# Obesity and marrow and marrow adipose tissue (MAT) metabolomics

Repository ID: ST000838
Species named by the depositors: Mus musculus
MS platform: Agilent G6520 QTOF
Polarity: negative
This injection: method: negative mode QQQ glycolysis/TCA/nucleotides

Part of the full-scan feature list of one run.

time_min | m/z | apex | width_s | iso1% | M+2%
17.22 | 418.237 | 9.5e2 | 25 | - | -
17.24 | 367.088 | 8.6e2 | 9 | - | -
17.26 | 386.971 | 2.2e3 | 7 | - | -
17.26 | 74.025 | 2.2e3 | 10 | - | -
17.26 | 278.041 | 1.8e3 | 6 | - | -
17.26 | 313.006 | 1.6e3 | 7 | - | -
17.26 | 313.973 | 1.4e3 | 8 | - | -
17.26 | 392.945 | 1.0e3 | 13 | - | -
17.26 | 390.986 | 8.8e2 | 6 | - | -
17.27 | 585.079 | 2.1e3 | 8 | - | -
17.27 | 136.025 | 1.5e3 | 10 | - | -
17.27 | 318.983 | 1.1e3 | 13 | - | -
17.27 | 408.285 | 9.2e2 | 95 | - | -
17.29 | 238.982 | 1.4e3 | 33 | - | -
17.29 | 210.997 | 8.7e2 | 5 | - | -
17.34 | 103.005 | 1.9e3 | 6 | - | -
17.34 | 710.127 | 1.4e3 | 9 | - | -
17.35 | 297.826 | 1.5e3 | 19 | - | -
17.35 | 491.272 | 1.0e3 | 39 | - | -
17.35 | 697.352 | 8.8e2 | 12 | - | -
17.37 | 366.890 | 2.2e3 | 7 | - | -
17.37 | 338.896 | 8.9e2 | 11 | - | -
17.39 | 274.054 | 1.7e3 | 23 | - | -
17.39 | 289.911 | 1.3e3 | 13 | - | -
17.39 | 435.289 | 9.9e2 | 5 | - | -
17.39 | 316.070 | 8.0e2 | 7 | - | -
17.40 | 270.932 | 1.2e3 | 15 | - | -
17.40 | 250.983 | 1.2e3 | 8 | - | -
17.40 | 259.924 | 1.2e3 | 7 | - | -
17.40 | 700.080 | 9.5e2 | 12 | - | -
17.42 | 712.138 | 1.3e3 | 12 | 33 | -
17.42 | 248.047 | 1.3e3 | 29 | - | -
17.42 | 163.026 | 1.3e3 | 21 | - | -
17.42 | 380.976 | 1.1e3 | 46 | - | -
17.42 | 128.035 | 8.7e2 | 19 | - | -
17.44 | 194.908 | 2.0e3 | 28 | - | -
17.44 | 330.978 | 9.1e2 | 20 | - | -
17.44 | 208.073 | 8.8e2 | 16 | - | -
17.44 | 581.365 | 8.5e2 | 7 | - | -
17.45 | 702.092 | 1.4e3 | 12 | 31 | -
17.45 | 791.143 | 1.2e3 | 12 | - | -
17.45 | 888.129 | 1.0e3 | 11 | 54 | -
17.45 | 862.128 | 9.8e2 | 10 | - | -
17.45 | 864.099 | 9.3e2 | 12 | 41 | 46
17.47 | 822.111 | 1.9e3 | 10 | 41 | -
17.47 | 528.058 | 1.6e3 | 9 | 35 | -
17.47 | 195.995 | 1.4e3 | 9 | - | -
17.47 | 255.091 | 1.3e3 | 9 | - | -
17.50 | 119.015 | 1.5e3 | 15 | - | -
17.50 | 421.228 | 8.6e2 | 17 | - | -
17.54 | 250.987 | 1.1e3 | 9 | - | -
17.55 | 341.033 | 8.4e2 | 28 | - | -
17.55 | 546.317 | 8.0e2 | 31 | - | -
17.57 | 339.037 | 2.1e3 | 23 | - | -
17.57 | 261.059 | 1.6e3 | 25 | - | -
17.57 | 390.255 | 1.4e3 | 54 | - | -
17.57 | 290.911 | 1.3e3 | 21 | - | -
17.57 | 402.998 | 1.1e3 | 8 | - | -
17.57 | 209.066 | 9.1e2 | 15 | - | -
17.57 | 294.892 | 8.4e2 | 14 | - | -
17.57 | 332.921 | 8.1e2 | 27 | - | -
17.57 | 197.960 | 8.0e2 | 15 | - | -
17.59 | 347.089 | 1.4e3 | 7 | - | -
17.59 | 388.970 | 1.3e3 | 14 | - | -
17.59 | 59.015 | 1.3e3 | 13 | - | -
17.59 | 212.932 | 1.1e3 | 18 | - | -
17.59 | 299.824 | 1.0e3 | 18 | - | -
17.59 | 329.095 | 1.0e3 | 27 | - | -
17.59 | 304.065 | 1.0e3 | 11 | - | -
17.59 | 316.066 | 9.7e2 | 13 | - | -
17.59 | 129.021 | 8.6e2 | 7 | - | -
17.59 | 331.104 | 7.9e2 | 6 | - | -
17.60 | 268.904 | 1.8e3 | 24 | - | -
17.60 | 370.872 | 1.3e3 | 14 | - | -
17.60 | 313.911 | 1.0e3 | 23 | - | -
17.60 | 445.247 | 9.5e2 | 6 | - | -
17.60 | 263.059 | 8.2e2 | 22 | - | -
17.60 | 380.912 | 8.1e2 | 25 | - | -
17.62 | 211.933 | 1.4e3 | 17 | - | -
17.62 | 499.283 | 9.0e2 | 25 | - | -
17.62 | 331.099 | 8.3e2 | 6 | - | -
17.64 | 346.878 | 1.3e3 | 14 | 43 | -
17.64 | 253.015 | 1.2e3 | 8 | - | -
17.64 | 233.062 | 1.0e3 | 11 | - | -
17.64 | 195.034 | 9.0e2 | 24 | - | -
17.65 | 699.356 | 8.1e2 | 35 | - | -
17.67 | 223.049 | 1.8e3 | 9 | - | -
17.67 | 337.902 | 1.4e3 | 40 | - | -
17.67 | 418.238 | 9.7e2 | 22 | - | -
17.67 | 392.954 | 9.4e2 | 8 | - | -
17.67 | 338.899 | 9.2e2 | 21 | - | -
17.67 | 314.971 | 8.8e2 | 4 | - | -
17.67 | 267.037 | 8.4e2 | 19 | - | -
17.69 | 423.073 | 1.6e3 | 10 | - | -
17.70 | 119.008 | 1.8e3 | 7 | - | -
17.70 | 522.913 | 1.1e3 | 8 | 39 | -
17.70 | 332.981 | 1.0e3 | 10 | - | -
17.70 | 419.213 | 8.8e2 | 11 | - | -
17.70 | 429.023 | 8.0e2 | 4 | - | -
17.72 | 192.991 | 1.5e3 | 10 | - | -
17.72 | 540.926 | 9.9e2 | 9 | - | -
17.72 | 145.013 | 8.6e2 | 6 | - | -
17.74 | 482.924 | 1.6e3 | 9 | - | -
17.74 | 334.951 | 1.5e3 | 11 | - | -
17.74 | 447.271 | 1.2e3 | 10 | - | -
17.74 | 354.961 | 1.1e3 | 8 | - | -
17.74 | 443.047 | 9.8e2 | 6 | - | -
17.75 | 396.869 | 1.7e3 | 28 | - | -
17.75 | 365.004 | 1.6e3 | 4 | - | -
17.75 | 371.014 | 1.5e3 | 6 | - | -
17.75 | 256.969 | 1.1e3 | 6 | - | -
17.75 | 581.361 | 9.1e2 | 18 | - | -
17.75 | 274.982 | 9.1e2 | 5 | - | -
17.77 | 368.926 | 1.1e3 | 4 | - | -
17.77 | 459.305 | 8.9e2 | 7 | - | -
17.77 | 560.897 | 8.8e2 | 7 | - | -
17.77 | 475.298 | 8.6e2 | 7 | - | -
17.80 | 492.957 | 2.1e3 | 12 | 27 | 23
17.80 | 474.948 | 1.2e3 | 7 | - | -
17.80 | 420.999 | 9.7e2 | 11 | - | -
17.82 | 282.970 | 1.8e3 | 9 | - | -
17.82 | 454.984 | 1.6e3 | 7 | - | -
17.82 | 256.239 | 1.6e3 | 66 | - | -
17.82 | 264.044 | 1.2e3 | 9 | - | -
17.82 | 500.944 | 9.5e2 | 5 | - | -
17.82 | 318.983 | 9.4e2 | 18 | - | -
17.82 | 543.006 | 8.5e2 | 6 | - | -
17.84 | 378.970 | 1.7e3 | 10 | - | -
17.84 | 155.950 | 7.9e2 | 7 | - | -
17.85 | 452.978 | 1.9e3 | 6 | - | -
17.85 | 555.087 | 1.8e3 | 7 | - | -
17.85 | 378.974 | 1.7e3 | 6 | - | -
17.85 | 446.975 | 1.6e3 | 8 | - | -
17.85 | 426.887 | 1.5e3 | 8 | - | -
17.85 | 573.013 | 1.3e3 | 7 | - | -
17.85 | 571.048 | 9.8e2 | 8 | - | -
17.85 | 156.940 | 8.4e2 | 7 | - | -
17.87 | 253.916 | 2.2e3 | 6 | - | -
17.87 | 408.983 | 2.0e3 | 8 | - | -
17.89 | 118.943 | 1.8e3 | 7 | - | -
17.89 | 348.988 | 1.6e3 | 10 | - | -
17.89 | 408.872 | 1.2e3 | 7 | - | -
17.89 | 216.912 | 9.6e2 | 8 | - | -
17.90 | 421.224 | 9.5e2 | 41 | - | -
17.92 | 522.969 | 1.4e3 | 9 | - | -
17.93 | 197.960 | 1.1e3 | 18 | - | -
17.95 | 269.945 | 1.7e3 | 7 | - | -
17.95 | 405.036 | 1.4e3 | 9 | - | -
17.95 | 88.989 | 1.0e3 | 8 | - | -
17.95 | 271.941 | 1.0e3 | 7 | - | -
17.95 | 617.350 | 8.1e2 | 47 | - | -
17.95 | 193.055 | 8.0e2 | 48 | - | -
17.98 | 261.055 | 1.4e3 | 9 | - | -
17.98 | 238.981 | 8.8e2 | 28 | - | -
18.00 | 637.350 | 8.8e2 | 6 | - | -
18.02 | 161.012 | 1.5e3 | 7 | - | -
18.03 | 311.911 | 1.4e3 | 11 | - | -
18.03 | 335.796 | 8.0e2 | 13 | - | -
18.05 | 297.824 | 2.1e3 | 20 | - | -
18.05 | 134.891 | 1.8e3 | 10 | - | -
18.05 | 253.017 | 1.2e3 | 7 | - | -
18.05 | 341.035 | 9.2e2 | 22 | - | -
18.05 | 401.200 | 9.0e2 | 26 | - | -
18.05 | 420.230 | 8.9e2 | 24 | - | -
18.05 | 331.922 | 7.9e2 | 19 | - | -
18.07 | 290.909 | 1.8e3 | 10 | - | -
18.07 | 338.898 | 1.2e3 | 17 | - | -
18.07 | 531.297 | 1.2e3 | 12 | - | -
18.07 | 229.012 | 1.1e3 | 8 | - | -
18.07 | 132.869 | 9.8e2 | 19 | - | -
18.08 | 212.933 | 1.5e3 | 20 | - | -
18.08 | 276.933 | 9.5e2 | 12 | - | -
18.08 | 519.284 | 8.2e2 | 48 | - | -
18.08 | 332.140 | 8.0e2 | 26 | - | -
18.10 | 299.821 | 1.4e3 | 11 | - | -
18.10 | 259.818 | 1.3e3 | 20 | - | -
18.10 | 418.233 | 1.2e3 | 36 | - | -
18.10 | 435.286 | 9.3e2 | 65 | - | -
18.12 | 250.983 | 1.7e3 | 23 | - | -
18.12 | 388.135 | 1.3e3 | 18 | - | -
18.12 | 259.922 | 1.3e3 | 42 | - | -
18.12 | 288.072 | 1.1e3 | 15 | - | -
18.12 | 474.249 | 9.5e2 | 10 | - | -
18.12 | 485.270 | 9.4e2 | 38 | - | -
18.12 | 156.947 | 8.5e2 | 38 | - | -
18.13 | 346.879 | 1.8e3 | 18 | - | -
18.13 | 579.331 | 1.0e3 | 43 | - | -
18.13 | 330.986 | 8.8e2 | 6 | - | -
18.13 | 460.239 | 8.6e2 | 6 | - | -
18.15 | 347.090 | 1.4e3 | 11 | - | -
18.15 | 313.910 | 1.3e3 | 26 | - | -
18.15 | 446.242 | 1.3e3 | 16 | - | -
18.17 | 365.894 | 1.5e3 | 7 | - | -
18.17 | 502.266 | 1.3e3 | 22 | - | -
18.17 | 316.065 | 1.2e3 | 18 | - | -
18.17 | 294.892 | 1.1e3 | 22 | - | -
18.17 | 209.065 | 1.1e3 | 52 | - | -
18.17 | 729.360 | 8.7e2 | 35 | - | -
18.18 | 339.035 | 2.0e3 | 19 | - | -
18.18 | 313.913 | 1.3e3 | 17 | - | -
18.18 | 260.921 | 1.0e3 | 24 | - | -
18.18 | 442.869 | 9.5e2 | 23 | - | -
18.18 | 545.301 | 7.9e2 | 24 | - | -
18.20 | 472.251 | 1.3e3 | 25 | - | -
18.20 | 331.103 | 1.3e3 | 14 | - | -
18.20 | 389.123 | 8.2e2 | 17 | - | -
18.22 | 317.097 | 1.1e3 | 13 | - | -
18.22 | 419.217 | 1.1e3 | 15 | - | -
18.22 | 531.304 | 9.4e2 | 17 | - | -
18.22 | 527.275 | 8.4e2 | 11 | - | -
18.22 | 450.317 | 7.9e2 | 10 | - | -
18.23 | 477.272 | 1.1e3 | 65 | - | -
18.23 | 637.346 | 9.3e2 | 20 | - | -
18.23 | 260.924 | 8.1e2 | 20 | - | -
18.25 | 416.268 | 1.2e3 | 12 | - | -
18.25 | 208.075 | 8.0e2 | 43 | - | -
18.27 | 259.926 | 1.2e3 | 15 | - | -
18.27 | 416.274 | 8.8e2 | 6 | - | -
18.28 | 195.035 | 8.1e2 | 48 | - | -
18.30 | 363.088 | 8.7e2 | 9 | - | -
18.32 | 579.995 | 2.2e3 | 5 | 39 | -
18.32 | 421.037 | 9.5e2 | 5 | - | -
18.32 | 421.226 | 9.0e2 | 23 | 36 | -
18.33 | 439.055 | 2.0e3 | 9 | - | -
18.33 | 715.106 | 2.0e3 | 8 | 27 | -
18.33 | 707.139 | 9.7e2 | 5 | - | -
18.33 | 639.957 | 8.0e2 | 8 | 51 | -
18.33 | 730.123 | 8.0e2 | 6 | - | -
18.35 | 419.036 | 1.3e3 | 11 | - | -
18.35 | 450.035 | 1.3e3 | 11 | - | -
18.35 | 229.014 | 7.9e2 | 48 | - | -
18.37 | 119.016 | 1.4e3 | 50 | - | -
18.38 | 330.982 | 9.1e2 | 8 | - | -
18.40 | 390.256 | 1.1e3 | 61 | - | -
18.42 | 332.140 | 8.1e2 | 13 | - | -
18.43 | 134.894 | 1.7e3 | 18 | - | -
18.43 | 290.912 | 1.3e3 | 12 | - | -
18.45 | 559.070 | 1.8e3 | 137 | - | -
18.45 | 532.321 | 1.0e3 | 7 | - | -
18.47 | 261.059 | 1.2e3 | 28 | - | -
18.47 | 502.264 | 1.2e3 | 10 | - | -
18.47 | 448.276 | 8.0e2 | 13 | - | -
18.48 | 490.284 | 1.6e3 | 201 | - | -
18.48 | 221.844 | 1.4e3 | 56 | - | -
18.48 | 233.061 | 1.0e3 | 20 | - | -
18.48 | 352.861 | 9.5e2 | 45 | - | -
18.48 | 581.361 | 8.7e2 | 31 | - | -
18.50 | 339.033 | 2.1e3 | 4 | - | -
18.50 | 112.938 | 1.5e3 | 10 | - | -
18.50 | 474.256 | 1.2e3 | 25 | - | -
18.50 | 240.872 | 1.0e3 | 15 | - | -
18.52 | 491.271 | 1.4e3 | 42 | - | -
18.52 | 331.101 | 1.2e3 | 15 | - | -
18.52 | 177.861 | 1.1e3 | 13 | - | -
18.52 | 338.815 | 9.8e2 | 10 | - | -
18.52 | 176.859 | 9.4e2 | 7 | - | -
18.52 | 276.936 | 9.2e2 | 7 | - | -
18.52 | 471.260 | 9.0e2 | 12 | - | -
18.52 | 544.305 | 8.2e2 | 51 | - | -
18.53 | 258.838 | 1.9e3 | 11 | - | -
18.53 | 504.299 | 1.7e3 | 18 | - | -
18.53 | 178.859 | 1.6e3 | 12 | - | -
18.53 | 331.105 | 1.5e3 | 9 | - | -
18.53 | 260.837 | 1.5e3 | 10 | - | -
18.53 | 334.814 | 1.2e3 | 12 | - | -
18.53 | 252.841 | 1.2e3 | 11 | - | -
18.53 | 348.882 | 1.1e3 | 20 | - | -
18.53 | 459.304 | 1.0e3 | 10 | - | -
18.53 | 330.818 | 9.5e2 | 6 | - | -
18.53 | 332.812 | 9.2e2 | 10 | - | -
18.55 | 180.860 | 2.2e3 | 10 | - | -
18.55 | 336.815 | 1.8e3 | 10 | - | -
18.55 | 256.837 | 1.8e3 | 10 | - | -
18.55 | 294.891 | 1.2e3 | 27 | - | -
18.55 | 182.861 | 1.2e3 | 9 | - | -
18.55 | 162.891 | 9.6e2 | 8 | - | -
18.55 | 372.140 | 8.1e2 | 12 | - | -
18.56 | 250.985 | 1.5e3 | 7 | - | -
18.56 | 174.861 | 1.1e3 | 12 | - | -
18.56 | 179.859 | 1.1e3 | 13 | - | -
18.56 | 460.235 | 9.3e2 | 16 | - | -
18.56 | 356.997 | 8.3e2 | 29 | - | -
18.56 | 476.337 | 8.1e2 | 8 | - | -
18.56 | 431.183 | 8.1e2 | 24 | - | -
18.56 | 617.350 | 8.0e2 | 36 | - | -
18.58 | 335.809 | 1.4e3 | 12 | - | -
18.58 | 119.013 | 1.1e3 | 11 | - | -
18.58 | 331.923 | 9.9e2 | 97 | - | -
18.58 | 581.352 | 9.0e2 | 8 | - | -
18.58 | 214.915 | 8.9e2 | 8 | - | -
18.60 | 290.910 | 1.8e3 | 96 | - | -
18.61 | 531.300 | 1.4e3 | 17 | - | -
18.61 | 317.095 | 9.4e2 | 17 | - | -
18.63 | 502.269 | 1.3e3 | 11 | - | -
18.63 | 177.041 | 8.4e2 | 27 | - | -
18.65 | 346.065 | 2.0e3 | 11 | - | -
18.66 | 389.120 | 1.1e3 | 9 | - | -
18.68 | 440.876 | 1.2e3 | 56 | 36 | -
18.68 | 259.925 | 1.1e3 | 9 | - | -
18.68 | 419.213 | 1.1e3 | 27 | - | -
18.70 | 486.256 | 1.5e3 | 43 | - | -
18.70 | 136.937 | 1.4e3 | 85 | - | -
18.70 | 194.912 | 1.4e3 | 13 | - | -
18.70 | 335.802 | 9.7e2 | 7 | - | -
18.70 | 333.805 | 9.4e2 | 20 | - | -
18.70 | 636.360 | 8.8e2 | 168 | - | -
18.70 | 196.996 | 8.7e2 | 28 | - | -
18.70 | 506.300 | 8.4e2 | 22 | - | -
18.70 | 195.038 | 8.3e2 | 6 | - | -
18.71 | 532.317 | 9.9e2 | 17 | - | -
18.73 | 447.270 | 1.2e3 | 29 | - | -
18.73 | 421.224 | 9.1e2 | 52 | - | -
18.73 | 208.071 | 8.4e2 | 28 | - | -
18.73 | 287.064 | 8.1e2 | 28 | - | -
18.75 | 288.068 | 1.3e3 | 32 | - | -
18.75 | 435.286 | 1.0e3 | 17 | - | -
18.75 | 360.144 | 8.5e2 | 33 | - | -
18.75 | 681.353 | 8.2e2 | 36 | - | -
18.75 | 621.322 | 8.2e2 | 10 | - | -
18.76 | 347.090 | 1.9e3 | 40 | - | -
18.76 | 341.035 | 1.1e3 | 34 | - | -
18.78 | 459.311 | 1.0e3 | 24 | - | -
18.78 | 543.296 | 8.7e2 | 22 | - | -
18.80 | 505.283 | 1.9e3 | 62 | - | -
18.80 | 421.217 | 8.8e2 | 9 | - | -
18.81 | 276.055 | 1.1e3 | 16 | - | -
18.81 | 238.980 | 9.0e2 | 17 | - | -
18.81 | 664.335 | 8.0e2 | 37 | - | -
18.83 | 250.983 | 1.8e3 | 37 | - | -
18.83 | 346.075 | 1.0e3 | 13 | - | -
18.83 | 136.893 | 9.7e2 | 7 | - | -
18.85 | 499.282 | 1.6e3 | 59 | - | -
18.85 | 389.123 | 1.3e3 | 15 | - | -
18.85 | 528.296 | 8.5e2 | 16 | - | -
18.85 | 519.286 | 8.3e2 | 12 | - | -
18.85 | 404.998 | 8.0e2 | 34 | - | -
18.86 | 365.892 | 1.6e3 | 93 | - | -
18.86 | 531.307 | 1.4e3 | 48 | - | -
18.86 | 390.130 | 1.1e3 | 48 | - | -
18.86 | 580.050 | 8.0e2 | 40 | - | -
18.88 | 297.825 | 2.1e3 | 57 | - | -
18.88 | 529.294 | 2.0e3 | 97 | - | -
18.88 | 299.822 | 1.4e3 | 53 | - | -
18.88 | 697.353 | 1.3e3 | 56 | - | -
18.88 | 416.271 | 1.3e3 | 87 | - | -
18.88 | 248.045 | 1.2e3 | 42 | - | -
18.88 | 579.332 | 1.1e3 | 63 | - | -
18.88 | 514.294 | 1.0e3 | 33 | - | -
18.88 | 516.281 | 9.7e2 | 10 | - | -
18.88 | 177.039 | 9.7e2 | 27 | - | -
18.90 | 316.066 | 1.5e3 | 53 | - | -
18.90 | 663.348 | 1.2e3 | 44 | - | -
18.91 | 332.918 | 1.7e3 | 41 | - | -
18.91 | 502.272 | 1.4e3 | 39 | - | -
18.91 | 270.901 | 1.4e3 | 7 | - | -
18.91 | 233.058 | 1.2e3 | 7 | - | -
18.91 | 356.997 | 8.3e2 | 34 | - | -
18.93 | 331.106 | 1.6e3 | 34 | - | -
18.93 | 256.239 | 1.4e3 | 124 | - | -
18.95 | 199.807 | 2.1e3 | 108 | - | -
18.95 | 335.905 | 1.9e3 | 93 | - | -
18.95 | 313.910 | 1.6e3 | 57 | - | -
18.95 | 418.231 | 1.4e3 | 142 | - | -
18.95 | 326.024 | 1.3e3 | 53 | - | -
18.95 | 491.274 | 1.3e3 | 26 | - | -
18.95 | 458.226 | 9.8e2 | 30 | - | -
18.95 | 329.926 | 8.5e2 | 14 | - | -
18.96 | 388.135 | 1.8e3 | 50 | - | -
18.96 | 460.237 | 1.3e3 | 52 | - | -
18.96 | 346.085 | 1.0e3 | 8 | - | -
18.96 | 435.284 | 1.0e3 | 23 | - | -
18.98 | 581.361 | 9.9e2 | 102 | - | -
19.00 | 531.297 | 1.3e3 | 8 | - | -
19.00 | 637.343 | 1.3e3 | 42 | - | -
19.00 | 317.096 | 1.2e3 | 29 | - | -
19.00 | 209.065 | 1.1e3 | 20 | - | -
19.00 | 516.293 | 1.1e3 | 8 | - | -
19.00 | 532.317 | 1.1e3 | 9 | - | -
19.00 | 214.916 | 1.0e3 | 22 | - | -
19.00 | 420.229 | 8.7e2 | 20 | - | -
19.01 | 398.867 | 8.1e2 | 68 | - | -
19.03 | 477.266 | 1.2e3 | 48 | - | -
19.05 | 505.284 | 1.9e3 | 34 | 46 | -
19.05 | 219.847 | 1.8e3 | 78 | - | -
19.05 | 276.052 | 1.2e3 | 54 | - | -
19.05 | 288.071 | 1.2e3 | 21 | - | -
19.05 | 348.881 | 1.2e3 | 27 | - | -
19.05 | 259.819 | 1.2e3 | 70 | - | -
19.05 | 346.090 | 1.0e3 | 11 | - | -
19.05 | 229.016 | 9.0e2 | 19 | - | -
19.05 | 380.908 | 8.0e2 | 30 | - | -
19.06 | 671.337 | 1.4e3 | 165 | 38 | -
19.06 | 119.019 | 1.1e3 | 19 | - | -
19.06 | 445.251 | 1.1e3 | 14 | - | -
19.06 | 545.296 | 9.1e2 | 47 | - | -
19.08 | 119.013 | 1.2e3 | 9 | - | -
19.08 | 546.315 | 1.1e3 | 85 | - | -
19.08 | 729.359 | 8.7e2 | 32 | - | -
19.08 | 372.136 | 8.6e2 | 42 | - | -
19.10 | 446.241 | 1.5e3 | 56 | - | -
